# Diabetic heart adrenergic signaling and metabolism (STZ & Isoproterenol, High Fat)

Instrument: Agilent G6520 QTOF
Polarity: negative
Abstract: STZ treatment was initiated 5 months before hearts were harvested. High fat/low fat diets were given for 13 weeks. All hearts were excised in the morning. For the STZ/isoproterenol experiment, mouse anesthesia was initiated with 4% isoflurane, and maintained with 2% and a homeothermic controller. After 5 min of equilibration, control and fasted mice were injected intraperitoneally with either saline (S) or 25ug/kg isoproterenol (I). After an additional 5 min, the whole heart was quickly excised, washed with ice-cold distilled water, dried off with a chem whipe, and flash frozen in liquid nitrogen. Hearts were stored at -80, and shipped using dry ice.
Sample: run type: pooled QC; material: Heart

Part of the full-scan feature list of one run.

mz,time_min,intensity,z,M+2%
1186.699,0.14,1.0e3,-,-
836.525,0.22,9.7e2,-,-
232.990,0.25,9.2e2,-,-
683.559,0.25,9.1e2,-,-
289.042,0.29,8.8e2,-,-
652.458,0.29,8.4e2,-,-
256.225,0.34,1.0e3,-,-
762.485,0.47,9.5e2,-,-
870.564,0.47,9.3e2,-,-
248.961,0.50,1.2e3,-,-
289.045,0.52,9.0e2,-,-
681.547,0.53,1.2e3,-,-
232.991,0.60,9.0e2,-,-
872.549,0.62,1.1e3,-,-
282.238,0.63,1.1e3,-,-
762.498,0.67,8.4e2,-,-
700.509,0.68,9.3e2,-,-
325.017,0.70,9.4e2,-,-
671.566,0.73,8.3e2,-,-
872.555,0.78,9.6e2,-,-
271.086,0.78,8.9e2,-,-
284.252,0.80,8.1e2,-,-
702.481,0.82,9.4e2,-,-
676.457,0.87,1.5e3,-,-
851.469,0.92,1.1e3,-,-
592.843,0.93,1.1e3,-,-
672.525,0.97,9.6e2,-,-
794.546,0.98,1.1e3,-,-
678.462,0.98,8.6e2,-,-
839.536,1.00,8.6e2,1,-
232.988,1.02,1.1e3,-,-
791.756,1.05,1.4e3,-,-
465.110,1.07,1.3e3,-,-
271.087,1.07,1.1e3,-,-
724.505,1.08,8.8e2,-,-
872.556,1.10,1.1e3,-,-
838.531,1.23,1.5e3,-,-
681.548,1.25,1.2e3,-,-
819.590,1.25,1.0e3,-,-
817.596,1.26,1.0e3,-,-
